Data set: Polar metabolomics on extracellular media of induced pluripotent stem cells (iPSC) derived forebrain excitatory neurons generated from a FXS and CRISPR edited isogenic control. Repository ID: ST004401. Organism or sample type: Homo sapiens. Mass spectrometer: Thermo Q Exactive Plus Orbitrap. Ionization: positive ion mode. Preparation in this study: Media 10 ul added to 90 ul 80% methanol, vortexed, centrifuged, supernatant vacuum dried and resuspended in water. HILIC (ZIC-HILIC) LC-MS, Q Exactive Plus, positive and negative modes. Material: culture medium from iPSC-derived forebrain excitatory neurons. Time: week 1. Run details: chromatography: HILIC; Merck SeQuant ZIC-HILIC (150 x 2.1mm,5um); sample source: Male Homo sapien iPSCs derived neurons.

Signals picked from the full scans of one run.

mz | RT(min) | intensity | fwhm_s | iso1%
253.984 | 9.16 | 3.9e4 | 20 | -
269.211 | 9.16 | 3.8e4 | 71 | -
202.108 | 9.16 | 3.7e4 | 45 | -
122.060 | 9.16 | 3.4e4 | 13 | -
168.113 | 9.16 | 3.1e4 | 35 | -
265.112 | 9.16 | 2.8e4 | 10 | -
224.134 | 9.16 | 2.7e4 | 17 | -
212.139 | 9.16 | 2.3e4 | 15 | -
251.989 | 9.19 | 7.8e4 | 28 | -
74.099 | 9.19 | 5.1e4 | 23 | -
120.972 | 9.19 | 4.8e4 | 28 | -
183.149 | 9.19 | 4.1e4 | 44 | -
137.107 | 9.19 | 3.1e4 | 28 | -
133.097 | 9.19 | 3.1e4 | 60 | -
124.112 | 9.19 | 3.1e4 | 19 | -
143.049 | 9.19 | 2.4e4 | 12 | -
192.033 | 9.21 | 3.0e5 | 22 | -
202.922 | 9.21 | 8.0e4 | 22 | -
298.053 | 9.21 | 4.7e4 | 17 | -
254.021 | 9.21 | 4.6e4 | 35 | -
221.074 | 9.21 | 4.1e4 | 15 | -
234.016 | 9.21 | 3.8e4 | 19 | -
82.066 | 9.21 | 3.2e4 | 28 | -
159.100 | 9.21 | 2.8e4 | 10 | -
146.027 | 9.24 | 1.4e5 | 25 | -
212.105 | 9.24 | 5.3e4 | 12 | -
155.045 | 9.24 | 4.9e4 | 33 | -
108.081 | 9.24 | 4.0e4 | 33 | -
173.129 | 9.24 | 3.6e4 | 25 | -
222.022 | 9.24 | 3.6e4 | 13 | -
326.280 | 9.24 | 3.5e4 | 16 | -
146.060 | 9.24 | 3.4e4 | 10 | -
170.065 | 9.24 | 3.2e4 | 15 | -
206.067 | 9.24 | 2.9e4 | 28 | -
234.918 | 9.24 | 2.5e4 | 22 | -
70.066 | 9.26 | 3.0e5 | 31 | -
124.041 | 9.26 | 1.4e5 | 22 | -
235.996 | 9.26 | 4.9e4 | 19 | -
166.123 | 9.26 | 3.6e4 | 17 | -
289.976 | 9.26 | 3.5e4 | 13 | -
113.035 | 9.26 | 2.6e4 | 17 | -
118.082 | 9.28 | 1.2e5 | 60 | -
146.165 | 9.28 | 8.8e4 | 103 | -
186.944 | 9.28 | 6.3e4 | 23 | -
108.056 | 9.28 | 5.9e4 | 80 | -
197.008 | 9.28 | 5.6e4 | 25 | -
169.072 | 9.28 | 5.1e4 | 23 | -
155.982 | 9.28 | 3.6e4 | 19 | -
134.081 | 9.28 | 3.2e4 | 19 | -
100.022 | 9.28 | 2.8e4 | 12 | -
140.986 | 9.28 | 2.8e4 | 16 | -
225.123 | 9.28 | 2.4e4 | 10 | -
150.066 | 9.31 | 4.9e4 | 91 | -
115.964 | 9.31 | 3.5e4 | 51 | -
162.102 | 9.31 | 3.3e4 | 7 | -
152.107 | 9.31 | 2.9e4 | 6 | -
240.108 | 9.33 | 2.9e4 | 13 | -
123.067 | 9.33 | 2.4e4 | 15 | -
111.075 | 9.36 | 4.4e5 | 10 | -
394.145 | 9.36 | 2.0e5 | 12 | -
284.995 | 9.36 | 7.6e4 | 15 | -
416.127 | 9.36 | 5.2e4 | 10 | -
180.138 | 9.36 | 4.5e4 | 45 | -
118.074 | 9.36 | 4.0e4 | 31 | -
118.099 | 9.36 | 3.4e4 | 7 | -
135.092 | 9.36 | 3.3e4 | 35 | -
243.027 | 9.38 | 5.5e4 | 17 | -
109.040 | 9.38 | 4.4e4 | 38 | -
221.074 | 9.38 | 2.4e4 | 7 | -
280.040 | 9.40 | 5.3e4 | 33 | -
300.645 | 9.40 | 5.1e4 | 36 | -
366.108 | 9.40 | 3.9e4 | 38 | -
160.116 | 9.40 | 3.0e4 | 25 | -
116.062 | 9.40 | 2.5e4 | 12 | -
291.640 | 9.43 | 4.3e4 | 16 | -
106.053 | 9.43 | 3.9e4 | 67 | -
188.129 | 9.43 | 3.7e4 | 29 | -
388.028 | 9.43 | 3.7e4 | 15 | -
490.048 | 9.43 | 3.6e4 | 9 | -
105.111 | 9.43 | 2.8e4 | 35 | -
88.040 | 9.43 | 2.8e4 | 9 | -
323.108 | 9.45 | 2.7e5 | 17 | 13
263.013 | 9.45 | 1.4e5 | 15 | -
212.084 | 9.45 | 4.5e4 | 29 | -
215.158 | 9.45 | 4.1e4 | 48 | -
178.097 | 9.45 | 3.8e4 | 39 | -
249.045 | 9.48 | 1.7e5 | 13 | -
240.017 | 9.48 | 9.6e4 | 33 | -
156.097 | 9.48 | 5.9e4 | 26 | -
100.051 | 9.48 | 4.2e4 | 58 | -
169.142 | 9.48 | 3.3e4 | 41 | -
190.071 | 9.48 | 3.2e4 | 22 | -
110.075 | 9.50 | 6.7e4 | 33 | -
158.084 | 9.50 | 5.7e4 | 33 | -
195.113 | 9.50 | 4.4e4 | 60 | -
193.122 | 9.50 | 4.3e4 | 97 | -
110.077 | 9.50 | 3.4e4 | 10 | -
183.113 | 9.50 | 3.0e4 | 10 | -
312.026 | 9.50 | 2.8e4 | 13 | -
331.147 | 9.53 | 1.9e5 | 13 | -
110.068 | 9.53 | 7.2e4 | 23 | -
319.133 | 9.53 | 7.2e4 | 29 | -
315.050 | 9.53 | 5.7e4 | 33 | -
258.046 | 9.53 | 3.8e4 | 35 | -
236.164 | 9.53 | 3.5e4 | 31 | -
164.070 | 9.53 | 2.4e4 | 25 | -
184.108 | 9.53 | 2.3e4 | 12 | -
156.071 | 9.55 | 2.8e5 | 36 | -
156.057 | 9.55 | 6.8e4 | 22 | -
273.144 | 9.55 | 4.5e4 | 9 | -
456.042 | 9.55 | 4.0e4 | 23 | -
135.080 | 9.55 | 2.7e4 | 9 | -
113.060 | 9.55 | 2.7e4 | 9 | -
291.155 | 9.57 | 2.9e5 | 13 | 17
111.069 | 9.57 | 1.2e5 | 28 | -
127.050 | 9.57 | 8.3e4 | 129 | -
274.023 | 9.57 | 7.1e4 | 33 | -
466.994 | 9.57 | 5.7e4 | 17 | -
881.069 | 9.57 | 4.4e4 | 22 | -
185.128 | 9.57 | 3.7e4 | 26 | -
254.175 | 9.57 | 3.3e4 | 61 | -
174.149 | 9.57 | 3.2e4 | 33 | -
173.129 | 9.57 | 3.1e4 | 10 | -
184.060 | 9.57 | 2.9e4 | 15 | -
168.065 | 9.57 | 2.9e4 | 33 | -
171.138 | 9.57 | 2.9e4 | 16 | -
240.170 | 9.57 | 2.4e4 | 17 | -
146.060 | 9.57 | 2.4e4 | 16 | -
166.097 | 9.60 | 1.1e5 | 38 | -
217.019 | 9.60 | 4.5e4 | 26 | -
140.002 | 9.60 | 4.1e4 | 31 | -
140.986 | 9.60 | 4.1e4 | 22 | -
162.076 | 9.60 | 4.0e4 | 25 | -
135.077 | 9.60 | 3.6e4 | 60 | -
406.038 | 9.60 | 3.6e4 | 22 | -
203.184 | 9.60 | 3.2e4 | 25 | -
283.165 | 9.60 | 3.1e4 | 26 | -
137.107 | 9.60 | 2.8e4 | 7 | -
332.151 | 9.60 | 2.7e4 | 7 | -
100.112 | 9.62 | 3.8e5 | 19 | -
433.044 | 9.62 | 3.0e5 | 25 | 25
332.108 | 9.62 | 1.5e5 | 15 | -
171.088 | 9.62 | 9.9e4 | 33 | -
198.025 | 9.62 | 8.4e4 | 33 | -
110.076 | 9.62 | 7.7e4 | 20 | -
659.028 | 9.62 | 4.0e4 | 16 | -
97.029 | 9.62 | 3.7e4 | 17 | -
246.134 | 9.62 | 3.4e4 | 6 | -
865.091 | 9.62 | 3.4e4 | 17 | -
300.119 | 9.62 | 3.0e4 | 13 | -
294.118 | 9.62 | 2.3e4 | 10 | -
427.039 | 9.65 | 4.3e5 | 22 | -
455.038 | 9.65 | 2.6e5 | 31 | -
161.096 | 9.65 | 9.7e4 | 6 | -
118.082 | 9.65 | 9.1e4 | 19 | -
351.041 | 9.65 | 8.5e4 | 22 | -
671.062 | 9.65 | 6.8e4 | 25 | -
643.063 | 9.65 | 6.1e4 | 19 | -
142.026 | 9.65 | 5.2e4 | 13 | -
627.086 | 9.65 | 3.3e4 | 10 | -
109.101 | 9.65 | 3.0e4 | 15 | -
150.027 | 9.65 | 2.9e4 | 20 | -
186.149 | 9.65 | 2.7e4 | 17 | -
113.035 | 9.65 | 2.4e4 | 10 | -
184.097 | 9.65 | 2.1e4 | 17 | -
411.062 | 9.67 | 3.5e5 | 22 | 22
70.066 | 9.67 | 2.3e5 | 10 | -
649.068 | 9.67 | 1.1e5 | 26 | 44
217.032 | 9.67 | 7.3e4 | 15 | -
156.087 | 9.67 | 6.2e4 | 33 | -
428.021 | 9.67 | 6.1e4 | 31 | -
181.028 | 9.67 | 5.6e4 | 26 | -
155.045 | 9.67 | 4.4e4 | 16 | -
209.128 | 9.67 | 4.2e4 | 78 | -
131.082 | 9.67 | 3.1e4 | 22 | -
171.077 | 9.67 | 2.6e4 | 16 | -
175.090 | 9.67 | 2.6e4 | 32 | -
409.028 | 9.67 | 2.5e4 | 13 | -
295.150 | 9.70 | 1.3e5 | 12 | -
156.089 | 9.70 | 5.2e4 | 20 | -
232.997 | 9.70 | 5.2e4 | 23 | -
234.087 | 9.70 | 4.1e4 | 23 | -
232.140 | 9.70 | 4.0e4 | 12 | -
215.094 | 9.70 | 3.8e4 | 57 | -
261.121 | 9.70 | 3.7e4 | 28 | -
164.107 | 9.70 | 2.7e4 | 20 | -
149.108 | 9.70 | 2.4e4 | 10 | -
449.021 | 9.72 | 2.6e5 | 25 | 16
665.046 | 9.72 | 1.1e5 | 23 | -
428.043 | 9.72 | 7.5e4 | 19 | -
254.987 | 9.72 | 5.7e4 | 28 | -
859.077 | 9.72 | 3.9e4 | 17 | -
135.092 | 9.72 | 3.5e4 | 9 | -
173.165 | 9.72 | 2.9e4 | 17 | -
156.071 | 9.74 | 2.3e5 | 16 | -
134.071 | 9.74 | 1.7e5 | 103 | -
282.082 | 9.74 | 1.3e5 | 15 | -
118.083 | 9.74 | 1.1e5 | 9 | -
110.068 | 9.74 | 6.4e4 | 16 | -
165.051 | 9.74 | 6.4e4 | 32 | -
